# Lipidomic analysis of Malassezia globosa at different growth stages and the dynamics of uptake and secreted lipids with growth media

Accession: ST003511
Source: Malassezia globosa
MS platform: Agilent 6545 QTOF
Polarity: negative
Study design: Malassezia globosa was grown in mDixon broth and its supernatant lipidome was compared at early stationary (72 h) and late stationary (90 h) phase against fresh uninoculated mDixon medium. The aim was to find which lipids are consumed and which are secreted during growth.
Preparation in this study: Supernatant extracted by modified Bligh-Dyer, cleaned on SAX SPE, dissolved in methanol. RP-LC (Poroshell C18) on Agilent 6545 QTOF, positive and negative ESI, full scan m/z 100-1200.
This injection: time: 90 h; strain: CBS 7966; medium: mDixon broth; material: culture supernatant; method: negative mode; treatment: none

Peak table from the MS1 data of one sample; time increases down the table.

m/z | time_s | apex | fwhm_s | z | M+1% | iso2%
134.865 | 1369 | 1.9e3 | 9 | - | - | -
446.322 | 1371 | 1.2e3 | 2 | - | - | -
415.320 | 1373 | 1.6e3 | 4 | - | - | -
415.314 | 1375 | 1.7e3 | 7 | - | - | -
309.175 | 1375 | 1.2e3 | 2 | - | - | -
501.307 | 1375 | 1.2e3 | 23 | - | - | -
559.318 | 1375 | 1.2e3 | 13 | - | - | -
147.009 | 1375 | 1.1e3 | 9 | - | - | -
371.067 | 1376 | 1.3e3 | 7 | - | - | -
265.149 | 1376 | 1.4e3 | 16 | - | - | -
1675.391 | 1376 | 2.2e3 | 5 | 1 | 130 | -
297.048 | 1376 | 1.5e3 | 5 | - | - | -
1789.390 | 1377 | 1.5e3 | 5 | 1 | 147 | -
593.131 | 1377 | 9.9e2 | 15 | - | - | -
542.319 | 1378 | 1.1e3 | 8 | - | - | -
143.901 | 1379 | 2.0e3 | 13 | - | - | -
132.923 | 1379 | 2.7e3 | 4 | - | - | -
157.014 | 1380 | 1.3e3 | 3 | - | - | -
558.332 | 1380 | 1.0e3 | 9 | - | - | -
709.649 | 1381 | 1.1e3 | 5 | 1 | 31 | -
139.007 | 1382 | 1.8e3 | 3 | - | - | -
312.173 | 1383 | 1.0e3 | 13 | - | - | -
313.079 | 1383 | 2.1e3 | 5 | 1 | 28 | -
531.318 | 1383 | 1.7e3 | 28 | - | - | -
165.041 | 1384 | 3.0e3 | 5 | - | - | -
239.060 | 1384 | 2.9e3 | 6 | - | - | -
490.315 | 1384 | 1.3e3 | 5 | - | - | -
530.321 | 1384 | 1.4e3 | 17 | - | - | -
234.026 | 1384 | 1.0e3 | 9 | - | - | -
532.319 | 1385 | 1.2e3 | 14 | - | - | -
490.317 | 1385 | 1.0e3 | 2 | - | - | -
500.310 | 1385 | 1.1e3 | 6 | - | - | -
116.025 | 1386 | 1.0e3 | 3 | - | - | -
218.929 | 1386 | 1.2e3 | 6 | - | - | -
118.996 | 1386 | 1.2e3 | 4 | - | - | -
516.324 | 1387 | 1.7e3 | 25 | - | - | -
170.833 | 1388 | 1.1e3 | 2 | - | - | -
557.369 | 1390 | 1.0e3 | 10 | - | - | -
340.204 | 1391 | 1.1e3 | 5 | - | - | -
490.317 | 1391 | 1.1e3 | 11 | - | - | -
146.012 | 1391 | 1.0e3 | 15 | - | - | -
174.007 | 1392 | 1.3e3 | 3 | - | - | -
257.937 | 1394 | 1.3e3 | 3 | - | - | -
219.028 | 1394 | 1.0e3 | 5 | - | - | -
116.928 | 1394 | 1.4e3 | 5 | - | - | -
186.007 | 1395 | 2.4e3 | 9 | - | - | -
461.331 | 1395 | 1.8e3 | 12 | - | - | -
105.017 | 1395 | 2.8e3 | 7 | - | - | -
487.363 | 1395 | 1.8e3 | 9 | - | - | -
274.060 | 1395 | 1.3e3 | 9 | - | - | -
1680.390 | 1395 | 1.2e3 | 6 | - | - | -
161.005 | 1395 | 1.0e3 | 13 | - | - | -
509.318 | 1396 | 2.2e3 | 4 | - | - | -
487.358 | 1396 | 1.5e3 | 4 | - | - | -
173.061 | 1396 | 1.1e3 | 9 | - | - | -
383.318 | 1396 | 1.0e3 | 6 | - | - | -
187.004 | 1396 | 3.0e3 | 7 | - | - | -
205.014 | 1396 | 2.3e3 | 9 | - | - | -
113.003 | 1396 | 2.1e3 | 4 | - | - | -
399.312 | 1396 | 1.8e3 | 10 | - | - | -
1676.393 | 1396 | 1.7e3 | 7 | 1 | 130 | -
713.622 | 1396 | 1.6e3 | 6 | - | - | -
204.017 | 1396 | 1.5e3 | 11 | - | - | -
165.001 | 1396 | 1.2e3 | 7 | - | - | -
272.985 | 1396 | 1.1e3 | 9 | - | - | -
1602.375 | 1396 | 1.1e3 | 6 | 1 | 106 | -
104.021 | 1396 | 1.5e3 | 2 | - | - | -
1679.392 | 1397 | 1.7e3 | 6 | - | - | -
305.048 | 1397 | 1.6e3 | 7 | - | - | -
217.053 | 1397 | 1.4e3 | 4 | - | - | -
260.008 | 1397 | 1.4e3 | 7 | - | - | -
201.055 | 1397 | 1.3e3 | 4 | - | - | -
510.320 | 1397 | 1.2e3 | 7 | - | - | -
136.891 | 1397 | 1.0e3 | 11 | - | - | -
189.022 | 1397 | 1.0e3 | 7 | - | - | -
527.449 | 1397 | 2.1e3 | 10 | - | - | -
115.002 | 1397 | 2.1e3 | 7 | - | - | -
500.365 | 1397 | 1.8e3 | 9 | - | - | -
313.218 | 1397 | 1.6e3 | 6 | - | - | -
265.052 | 1397 | 1.4e3 | 6 | - | - | -
304.052 | 1397 | 1.3e3 | 4 | - | - | -
1675.392 | 1397 | 1.3e3 | 6 | - | - | -
431.300 | 1397 | 1.2e3 | 8 | - | - | -
318.104 | 1397 | 1.2e3 | 3 | - | - | -
313.182 | 1397 | 1.1e3 | 3 | - | - | -
448.317 | 1397 | 1.0e3 | 11 | - | - | -
428.272 | 1397 | 2.6e3 | 7 | - | - | -
529.465 | 1397 | 2.5e3 | 5 | 1 | 41 | -
191.001 | 1397 | 2.3e3 | 6 | - | - | -
275.057 | 1397 | 2.2e3 | 7 | - | - | -
144.052 | 1397 | 2.0e3 | 4 | - | - | -
289.059 | 1397 | 1.8e3 | 4 | - | - | -
205.052 | 1397 | 1.7e3 | 8 | - | - | -
191.015 | 1397 | 1.7e3 | 4 | - | - | -
567.382 | 1397 | 1.4e3 | 5 | - | - | -
202.002 | 1397 | 1.3e3 | 9 | - | - | -
502.364 | 1397 | 1.2e3 | 7 | - | - | -
1681.386 | 1397 | 1.1e3 | 3 | - | - | -
1175.779 | 1398 | 1.7e3 | 11 | - | - | -
371.067 | 1398 | 1.7e3 | 7 | - | - | -
607.461 | 1398 | 1.4e3 | 7 | - | - | -
319.100 | 1398 | 1.2e3 | 4 | - | - | -
200.060 | 1398 | 1.1e3 | 4 | - | - | -
313.079 | 1398 | 2.3e3 | 9 | 1 | 34 | -
261.004 | 1398 | 1.8e3 | 7 | - | - | -
462.316 | 1398 | 1.1e3 | 5 | - | - | -
156.014 | 1398 | 1.1e3 | 9 | - | - | -
543.444 | 1398 | 1.1e3 | 5 | 1 | 40 | -
233.009 | 1398 | 3.1e3 | 7 | - | - | -
453.290 | 1398 | 2.8e3 | 7 | - | - | -
232.013 | 1398 | 2.1e3 | 9 | - | - | -
1678.393 | 1398 | 1.8e3 | 7 | - | - | -
709.647 | 1398 | 9.9e2 | 2 | - | - | -
247.061 | 1399 | 1.1e3 | 9 | - | - | -
297.048 | 1399 | 2.5e3 | 8 | 1 | 31 | -
415.307 | 1399 | 2.0e3 | 3 | - | - | -
446.320 | 1400 | 1.7e3 | 9 | - | - | -
418.326 | 1400 | 1.6e3 | 8 | - | - | -
128.999 | 1400 | 1.6e3 | 24 | - | - | -
114.006 | 1400 | 1.3e3 | 2 | - | - | -
202.999 | 1400 | 1.3e3 | 9 | - | - | -
414.311 | 1400 | 1.3e3 | 10 | - | - | -
399.295 | 1400 | 1.3e3 | 7 | - | - | -
416.325 | 1400 | 2.4e3 | 10 | - | - | -
472.316 | 1400 | 2.2e3 | 10 | - | - | -
415.320 | 1400 | 2.1e3 | 15 | - | - | -
412.313 | 1400 | 1.2e3 | 5 | - | - | -
721.454 | 1400 | 1.1e3 | 14 | - | - | -
414.327 | 1400 | 1.0e3 | 7 | - | - | -
413.309 | 1401 | 2.2e3 | 11 | - | - | -
460.333 | 1402 | 1.2e3 | 8 | - | - | -
128.002 | 1402 | 1.1e3 | 2 | - | - | -
473.336 | 1402 | 1.0e3 | 3 | - | - | -
428.307 | 1402 | 1.0e3 | 12 | - | - | -
457.321 | 1403 | 1.2e3 | 3 | - | - | -
769.622 | 1403 | 1.2e3 | 9 | 1 | 66 | -
415.308 | 1403 | 1.8e3 | 2 | - | - | -
146.012 | 1403 | 1.0e3 | 4 | - | - | -
1754.410 | 1406 | 2.2e3 | 5 | 1 | 68 | 42
1863.406 | 1406 | 1.6e3 | 5 | 1 | 134 | -
1749.413 | 1406 | 1.9e3 | 5 | - | - | -
559.314 | 1407 | 1.2e3 | 25 | - | - | -
190.999 | 1408 | 1.1e3 | 3 | - | - | -
532.320 | 1410 | 1.2e3 | 3 | - | - | -
487.355 | 1410 | 1.7e3 | 4 | - | - | -
514.326 | 1414 | 2.4e3 | 24 | - | - | -
1969.461 | 1415 | 1.7e3 | 2 | 1 | 92 | -
415.321 | 1417 | 1.6e3 | 5 | - | - | -
118.996 | 1417 | 1.0e3 | 6 | - | - | -
104.001 | 1418 | 1.2e3 | 7 | - | - | -
939.771 | 1419 | 1.9e3 | 4 | - | - | -
148.008 | 1419 | 1.0e3 | 5 | - | - | -
1008.762 | 1419 | 2.2e3 | 4 | - | - | -
415.315 | 1419 | 1.8e3 | 10 | - | - | -
218.928 | 1419 | 1.3e3 | 8 | - | - | -
940.776 | 1420 | 1.0e3 | 4 | - | - | -
895.764 | 1420 | 1.4e3 | 5 | 1 | 67 | -
896.763 | 1420 | 1.0e3 | 2 | - | - | -
335.013 | 1420 | 1.0e3 | 5 | - | - | -
102.005 | 1421 | 1.2e3 | 6 | - | - | -
825.630 | 1421 | 1.1e3 | 4 | - | - | -
163.003 | 1421 | 1.1e3 | 5 | - | - | -
111.010 | 1422 | 1.1e3 | 4 | - | - | -
339.328 | 1422 | 1.0e3 | 25 | - | - | -
756.627 | 1422 | 1.1e3 | 12 | - | - | -
517.321 | 1422 | 1.8e3 | 6 | - | - | -
490.315 | 1422 | 1.1e3 | 9 | - | - | -
557.369 | 1422 | 1.1e3 | 18 | - | - | -
531.318 | 1423 | 1.8e3 | 12 | - | - | -
559.315 | 1423 | 1.3e3 | 10 | - | - | -
530.321 | 1423 | 1.5e3 | 13 | - | - | -
501.308 | 1423 | 1.4e3 | 4 | - | - | -
559.325 | 1423 | 1.0e3 | 10 | - | - | -
755.626 | 1423 | 1.8e3 | 27 | - | - | -
139.007 | 1423 | 1.8e3 | 2 | - | - | -
558.317 | 1424 | 1.0e3 | 22 | - | - | -
415.316 | 1426 | 2.1e3 | 9 | - | - | -
414.328 | 1426 | 1.1e3 | 14 | - | - | -
501.362 | 1427 | 3.1e3 | 11 | - | - | -
416.324 | 1427 | 1.9e3 | 16 | - | - | -
313.218 | 1427 | 1.7e3 | 8 | - | - | -
265.052 | 1427 | 1.8e3 | 5 | - | - | -
371.262 | 1427 | 1.3e3 | 5 | - | - | -
113.003 | 1428 | 2.0e3 | 5 | - | - | -
205.014 | 1428 | 1.8e3 | 10 | - | - | -
399.294 | 1428 | 1.3e3 | 3 | - | - | -
202.002 | 1428 | 1.1e3 | 13 | - | - | -
275.057 | 1428 | 1.9e3 | 5 | - | - | -
764.602 | 1428 | 1.4e3 | 8 | - | - | -
530.469 | 1428 | 1.4e3 | 5 | - | - | -
203.000 | 1428 | 1.2e3 | 10 | - | - | -
1678.393 | 1428 | 1.1e3 | 8 | - | - | -
187.003 | 1428 | 2.7e3 | 13 | - | - | -
1752.411 | 1428 | 1.8e3 | 8 | - | - | -
289.059 | 1428 | 1.6e3 | 5 | - | - | -
105.017 | 1428 | 2.9e3 | 8 | - | - | -
233.009 | 1428 | 2.3e3 | 10 | - | - | -
201.056 | 1428 | 1.7e3 | 4 | - | - | -
174.007 | 1428 | 1.6e3 | 6 | - | - | -
129.020 | 1428 | 1.4e3 | 4 | - | - | -
190.004 | 1428 | 1.3e3 | 4 | - | - | -
1754.410 | 1428 | 1.3e3 | 6 | 1 | 51 | -
277.054 | 1428 | 1.0e3 | 7 | - | - | -
172.064 | 1428 | 1.0e3 | 9 | - | - | -
305.104 | 1428 | 1.0e3 | 4 | - | - | -
144.052 | 1429 | 2.5e3 | 4 | - | - | -
415.323 | 1429 | 2.0e3 | 8 | - | - | -
305.048 | 1429 | 1.9e3 | 7 | - | - | -
224.030 | 1429 | 1.8e3 | 8 | - | - | -
713.622 | 1429 | 1.6e3 | 6 | 1 | 56 | -
607.462 | 1429 | 1.5e3 | 5 | 1 | 47 | -
318.104 | 1429 | 1.4e3 | 4 | - | - | -
166.041 | 1429 | 1.4e3 | 3 | - | - | -
186.007 | 1429 | 2.5e3 | 9 | - | - | -
428.272 | 1429 | 2.3e3 | 6 | - | - | -
319.100 | 1429 | 1.7e3 | 4 | - | - | -
149.009 | 1429 | 1.5e3 | 6 | - | - | -
260.008 | 1429 | 1.4e3 | 7 | - | - | -
173.061 | 1429 | 1.4e3 | 3 | - | - | -
274.060 | 1429 | 1.3e3 | 7 | - | - | -
264.055 | 1429 | 1.2e3 | 5 | - | - | -
200.060 | 1429 | 1.2e3 | 5 | - | - | -
247.061 | 1429 | 1.1e3 | 6 | - | - | -
510.319 | 1429 | 1.1e3 | 5 | - | - | -
240.061 | 1430 | 2.5e3 | 5 | - | - | -
232.013 | 1430 | 2.1e3 | 4 | - | - | -
1753.410 | 1430 | 1.3e3 | 8 | - | - | -
241.057 | 1430 | 1.3e3 | 5 | - | - | -
115.002 | 1430 | 2.2e3 | 10 | - | - | -
304.051 | 1430 | 2.0e3 | 7 | - | - | -
104.997 | 1430 | 1.9e3 | 5 | - | - | -
104.021 | 1430 | 1.5e3 | 7 | - | - | -
157.014 | 1430 | 1.3e3 | 20 | - | - | -
225.026 | 1430 | 1.1e3 | 10 | - | - | -
272.985 | 1430 | 1.0e3 | 6 | - | - | -
500.365 | 1430 | 1.6e3 | 11 | - | - | -
132.013 | 1430 | 1.3e3 | 7 | - | - | -
165.001 | 1430 | 1.2e3 | 7 | - | - | -
431.300 | 1430 | 1.2e3 | 5 | - | - | -
219.028 | 1430 | 1.0e3 | 5 | - | - | -
217.053 | 1430 | 1.7e3 | 6 | - | - | -
112.006 | 1430 | 1.3e3 | 6 | - | - | -
543.444 | 1430 | 1.0e3 | 4 | - | - | -
261.004 | 1431 | 2.0e3 | 3 | - | - | -
454.292 | 1431 | 1.7e3 | 5 | - | - | -
191.015 | 1431 | 1.5e3 | 3 | - | - | -
117.000 | 1431 | 1.2e3 | 7 | - | - | -
399.312 | 1431 | 1.6e3 | 7 | - | - | -
659.401 | 1432 | 2.2e3 | 11 | 1 | 26 | -
372.067 | 1432 | 1.2e3 | 6 | - | - | -
298.048 | 1432 | 2.3e3 | 3 | - | - | -
1914.427 | 1432 | 1.4e3 | 5 | 1 | 61 | 47
1603.373 | 1432 | 1.0e3 | 8 | 1 | 107 | -
1911.432 | 1432 | 1.3e3 | 5 | - | - | -
428.306 | 1432 | 1.1e3 | 4 | - | - | -
170.833 | 1432 | 1.1e3 | 4 | - | - | -
528.452 | 1432 | 1.1e3 | 8 | - | - | -
1937.427 | 1433 | 2.2e3 | 5 | 1 | 155 | -
1955.464 | 1433 | 1.1e3 | 5 | 1 | 85 | -
190.003 | 1433 | 1.1e3 | 3 | - | - | -
1912.428 | 1433 | 1.6e3 | 4 | 1 | 100 | -
1910.432 | 1433 | 1.2e3 | 5 | - | - | -
246.065 | 1433 | 1.1e3 | 11 | - | - | -
461.330 | 1434 | 2.2e3 | 9 | - | - | -
502.364 | 1434 | 1.4e3 | 10 | - | - | -
146.012 | 1434 | 1.1e3 | 10 | - | - | -
163.004 | 1435 | 1.3e3 | 5 | - | - | -
415.317 | 1436 | 2.2e3 | 18 | - | - | -
1027.869 | 1436 | 1.2e3 | 18 | - | - | -
471.334 | 1436 | 1.1e3 | 25 | - | - | -
414.311 | 1436 | 1.3e3 | 14 | - | - | -
487.361 | 1437 | 1.8e3 | 15 | - | - | -
175.004 | 1439 | 1.6e3 | 9 | - | - | -
501.308 | 1439 | 1.2e3 | 2 | - | - | -
573.310 | 1440 | 1.0e3 | 19 | - | - | -
487.366 | 1441 | 1.8e3 | 3 | - | - | -
461.330 | 1441 | 1.6e3 | 6 | - | - | -
955.970 | 1441 | 1.3e3 | 2 | - | - | -
457.319 | 1441 | 1.1e3 | 4 | - | - | -
769.622 | 1441 | 1.7e3 | 15 | - | - | -
501.309 | 1443 | 1.4e3 | 3 | - | - | -
116.929 | 1443 | 1.5e3 | 6 | - | - | -
770.623 | 1443 | 1.0e3 | 17 | - | - | -
532.318 | 1443 | 1.0e3 | 10 | - | - | -
768.624 | 1444 | 1.2e3 | 6 | - | - | -
490.318 | 1444 | 1.2e3 | 12 | - | - | -
513.327 | 1444 | 1.1e3 | 3 | - | - | -
257.937 | 1444 | 1.1e3 | 16 | - | - | -
460.332 | 1445 | 1.1e3 | 3 | - | - | -
755.625 | 1446 | 1.9e3 | 17 | - | - | -
531.318 | 1447 | 1.8e3 | 13 | - | - | -
530.323 | 1447 | 1.3e3 | 5 | - | - | -
559.313 | 1447 | 1.3e3 | 17 | - | - | -
462.314 | 1448 | 1.1e3 | 9 | - | - | -
428.307 | 1448 | 1.0e3 | 3 | - | - | -
487.364 | 1448 | 1.7e3 | 6 | 1 | 40 | -
756.627 | 1448 | 1.5e3 | 6 | - | - | -
448.318 | 1448 | 1.1e3 | 8 | - | - | -
503.321 | 1448 | 1.0e3 | 5 | - | - | -
416.324 | 1449 | 2.2e3 | 9 | - | - | -
1528.356 | 1450 | 1.2e3 | 14 | - | - | -
1986.451 | 1450 | 1.8e3 | 3 | 1 | 85 | -
1824.431 | 1450 | 1.8e3 | 12 | 1 | 114 | -
117.000 | 1450 | 1.1e3 | 5 | - | - | -
217.053 | 1450 | 2.0e3 | 6 | - | - | -
165.001 | 1450 | 1.9e3 | 7 | - | - | -
430.272 | 1450 | 1.7e3 | 23 | - | - | -
299.046 | 1450 | 1.6e3 | 9 | - | - | -
1984.453 | 1450 | 1.5e3 | 3 | 1 | 110 | -
373.064 | 1450 | 1.4e3 | 4 | - | - | -
1176.782 | 1451 | 2.7e3 | 5 | - | - | -
1826.429 | 1451 | 2.5e3 | 10 | - | - | -
104.021 | 1451 | 1.7e3 | 4 | - | - | -
1676.392 | 1451 | 1.6e3 | 12 | - | - | -
404.103 | 1451 | 1.2e3 | 4 | - | - | -
445.086 | 1451 | 1.1e3 | 4 | - | - | -
304.108 | 1451 | 1.1e3 | 4 | - | - | -
319.100 | 1451 | 2.6e3 | 4 | - | - | -
261.004 | 1451 | 1.5e3 | 3 | - | - | -
203.016 | 1451 | 1.3e3 | 7 | - | - | -
144.052 | 1451 | 3.1e3 | 5 | - | - | -
147.009 | 1451 | 2.3e3 | 5 | - | - | -
275.057 | 1451 | 2.1e3 | 5 | - | - | -
200.060 | 1451 | 1.8e3 | 3 | - | - | -
201.056 | 1451 | 1.7e3 | 6 | - | - | -
114.005 | 1451 | 1.6e3 | 6 | - | - | -
216.054 | 1451 | 1.4e3 | 5 | - | - | -
305.048 | 1452 | 2.6e3 | 5 | - | - | -
289.059 | 1452 | 2.2e3 | 6 | - | - | -
305.104 | 1452 | 1.1e3 | 5 | - | - | -
375.108 | 1452 | 1.1e3 | 3 | - | - | -
233.009 | 1452 | 1.9e3 | 10 | - | - | -
428.272 | 1452 | 1.7e3 | 16 | - | - | -
277.054 | 1452 | 1.7e3 | 4 | - | - | -
276.058 | 1452 | 1.4e3 | 5 | - | - | -
247.062 | 1452 | 1.2e3 | 9 | - | - | -
557.350 | 1452 | 1.1e3 | 4 | - | - | -
202.002 | 1452 | 1.1e3 | 10 | - | - | -
289.110 | 1452 | 1.0e3 | 5 | - | - | -
318.104 | 1452 | 2.1e3 | 4 | - | - | -
313.218 | 1452 | 1.6e3 | 10 | - | - | -
303.055 | 1452 | 1.4e3 | 5 | - | - | -
374.111 | 1452 | 1.2e3 | 3 | - | - | -
456.304 | 1453 | 2.6e3 | 14 | - | - | -
1827.429 | 1453 | 1.7e3 | 13 | - | - | -
172.065 | 1453 | 1.2e3 | 6 | - | - | -
187.004 | 1453 | 2.3e3 | 12 | - | - | -
190.019 | 1453 | 1.4e3 | 9 | - | - | -
146.012 | 1453 | 1.3e3 | 4 | - | - | -
1679.391 | 1453 | 1.2e3 | 32 | - | - | -
272.984 | 1454 | 1.4e3 | 3 | - | - | -
383.318 | 1454 | 1.3e3 | 5 | - | - | -
527.449 | 1455 | 2.4e3 | 18 | - | - | -
104.001 | 1455 | 1.5e3 | 3 | - | - | -
399.294 | 1455 | 1.3e3 | 10 | - | - | -
446.320 | 1455 | 2.1e3 | 19 | - | - | -
166.041 | 1455 | 1.6e3 | 4 | - | - | -
207.011 | 1455 | 1.0e3 | 4 | - | - | -
415.317 | 1456 | 2.4e3 | 4 | - | - | -
461.329 | 1456 | 2.0e3 | 8 | - | - | -
118.900 | 1456 | 1.1e3 | 4 | - | - | -
157.013 | 1456 | 1.8e3 | 3 | - | - | -
543.444 | 1456 | 1.0e3 | 21 | - | - | -
770.624 | 1457 | 1.0e3 | 8 | - | - | -
487.362 | 1457 | 2.5e3 | 10 | 1 | 34 | -
294.182 | 1457 | 1.0e3 | 4 | - | - | -
418.326 | 1457 | 2.0e3 | 10 | - | - | -
444.322 | 1457 | 1.4e3 | 10 | - | - | -
503.320 | 1457 | 1.1e3 | 11 | - | - | -
326.189 | 1458 | 1.3e3 | 12 | - | - | -
502.365 | 1458 | 1.3e3 | 17 | 1 | 42 | -
756.627 | 1458 | 1.2e3 | 9 | - | - | -
433.319 | 1458 | 1.1e3 | 3 | - | - | -
217.055 | 1458 | 1.1e3 | 6 | - | - | -
659.401 | 1459 | 2.2e3 | 26 | - | - | -
1009.795 | 1459 | 1.9e3 | 3 | 1 | 48 | 39
471.333 | 1459 | 1.1e3 | 7 | - | - | -
543.315 | 1459 | 1.0e3 | 7 | - | - | -
472.317 | 1459 | 2.5e3 | 14 | - | - | -
1036.795 | 1459 | 2.3e3 | 3 | - | - | -
412.313 | 1459 | 1.5e3 | 13 | - | - | -
1051.841 | 1459 | 1.5e3 | 3 | - | - | -
462.314 | 1459 | 1.3e3 | 6 | - | - | -
429.304 | 1459 | 2.1e3 | 11 | - | - | -
462.324 | 1459 | 1.3e3 | 6 | - | - | -
1605.371 | 1459 | 1.1e3 | 12 | - | - | -
488.368 | 1459 | 1.0e3 | 3 | - | - | -
966.806 | 1460 | 1.6e3 | 4 | - | - | -
431.301 | 1460 | 1.1e3 | 12 | - | - | -
414.312 | 1460 | 1.6e3 | 11 | - | - | -
136.863 | 1460 | 1.1e3 | 16 | - | - | -
413.310 | 1460 | 2.8e3 | 12 | - | - | -
500.365 | 1460 | 1.9e3 | 12 | - | - | -
457.320 | 1460 | 1.2e3 | 3 | - | - | -
769.621 | 1460 | 1.2e3 | 10 | - | - | -
559.317 | 1460 | 1.0e3 | 6 | 1 | 44 | -
134.894 | 1461 | 2.6e3 | 8 | - | - | -
1053.890 | 1461 | 2.2e3 | 3 | 1 | 58 | 34
755.625 | 1461 | 1.8e3 | 9 | - | - | -
415.315 | 1461 | 3.0e3 | 5 | - | - | -
